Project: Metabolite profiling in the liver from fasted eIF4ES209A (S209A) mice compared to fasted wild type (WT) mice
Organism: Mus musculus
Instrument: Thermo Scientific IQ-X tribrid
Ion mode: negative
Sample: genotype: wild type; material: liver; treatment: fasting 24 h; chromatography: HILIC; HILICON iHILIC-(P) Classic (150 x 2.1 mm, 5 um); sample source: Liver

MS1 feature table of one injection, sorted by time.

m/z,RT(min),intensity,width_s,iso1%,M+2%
166.054,8.52,1.4e5,20,6,5
80.965,8.52,8.6e4,18,-,-
145.014,8.52,7.3e4,9,-,-
202.072,8.52,6.4e4,9,-,-
340.125,8.52,6.1e4,8,-,-
91.030,8.52,4.1e4,24,-,-
606.119,8.52,3.7e4,9,-,-
194.997,8.52,2.8e4,9,-,-
456.164,8.52,2.1e4,8,-,-
110.025,8.52,2.1e4,17,-,-
627.122,8.52,1.8e4,9,-,-
215.056,8.52,1.5e4,18,-,-
644.029,8.52,1.5e4,11,-,-
90.010,8.52,1.4e4,20,-,-
107.934,8.52,1.3e4,18,-,-
201.017,8.52,1.2e4,8,-,-
210.029,8.54,2.2e5,8,-,-
172.025,8.54,2.0e5,9,7,-
351.098,8.54,1.4e5,8,11,-
93.001,8.54,1.0e5,18,-,-
154.015,8.54,1.0e5,9,-,-
183.006,8.54,4.9e4,8,-,-
100.986,8.54,3.6e4,18,-,-
192.018,8.54,3.4e4,8,-,-
105.936,8.54,2.8e4,50,-,-
130.931,8.54,2.7e4,53,-,-
116.960,8.54,1.7e4,17,-,-
233.078,8.54,1.7e4,9,-,-
143.064,8.54,1.5e4,6,-,-
120.981,8.54,1.4e4,8,-,-
100.023,8.54,1.2e4,9,-,-
214.833,8.54,1.2e4,49,-,-
190.036,8.57,1.6e5,9,5,-
148.531,8.57,1.1e5,8,-,-
397.995,8.57,8.2e4,6,-,-
223.046,8.57,6.5e4,15,9,-
273.038,8.57,5.7e4,8,-,-
362.050,8.57,4.1e4,6,-,-
116.929,8.57,3.9e4,14,-,-
257.114,8.57,2.9e4,8,-,-
278.088,8.57,2.1e4,8,-,-
392.113,8.57,2.0e4,9,-,-
290.100,8.57,1.7e4,8,-,-
243.028,8.57,1.5e4,11,-,-
166.023,8.57,1.3e4,17,-,-
207.015,8.60,8.7e4,9,-,-
216.051,8.60,5.8e4,8,-,-
613.140,8.60,5.7e4,9,23,-
115.040,8.60,5.2e4,26,-,-
470.084,8.60,4.5e4,6,-,-
406.076,8.60,3.8e4,6,-,-
105.019,8.60,2.9e4,17,-,-
267.028,8.60,1.7e4,8,-,-
154.051,8.60,1.6e4,11,-,-
328.937,8.60,1.5e4,20,-,-
405.074,8.62,7.8e4,8,-,-
96.960,8.62,4.6e4,9,-,-
202.033,8.62,3.7e4,8,-,-
159.030,8.62,3.2e4,14,-,-
396.047,8.62,3.2e4,5,-,-
197.895,8.62,3.1e4,5,-,-
167.002,8.62,2.2e4,11,-,-
322.994,8.62,1.8e4,8,-,-
194.901,8.62,1.6e4,6,-,-
221.067,8.62,1.3e4,14,-,-
262.003,8.62,1.3e4,11,-,-
268.983,8.65,1.4e5,12,-,-
332.039,8.65,1.2e5,6,-,-
182.997,8.65,3.7e4,11,-,-
222.062,8.65,3.3e4,9,-,-
488.059,8.65,1.3e4,6,-,-
239.077,8.65,1.3e4,9,-,-
173.016,8.67,2.0e5,8,-,-
355.088,8.67,1.1e5,11,12,-
96.966,8.67,6.2e4,8,-,-
695.087,8.67,5.4e4,6,28,-
277.033,8.67,5.1e4,9,-,-
219.978,8.67,4.1e4,9,-,-
453.065,8.67,3.8e4,9,-,-
329.732,8.67,2.9e4,9,51,-
157.014,8.67,2.0e4,9,-,-
173.518,8.67,1.9e4,8,-,-
267.074,8.67,1.9e4,9,-,-
991.209,8.67,1.7e4,9,38,-
774.069,8.70,1.4e5,9,27,6
421.006,8.70,5.9e4,12,13,-
542.994,8.70,4.5e4,8,-,-
308.058,8.70,3.6e4,23,13,-
531.919,8.70,2.5e4,8,-,-
433.943,8.70,2.4e4,8,-,-
335.966,8.70,2.1e4,8,-,-
254.913,8.70,1.8e4,12,-,-
544.090,8.70,1.5e4,8,52,-
665.018,8.70,1.3e4,8,-,-
630.119,8.70,1.3e4,12,-,-
762.995,8.70,1.2e4,6,-,-
781.990,8.70,1.2e4,6,-,-
467.091,8.70,1.2e4,8,-,-
447.991,8.70,1.2e4,14,-,-
853.052,8.72,1.1e5,9,23,7
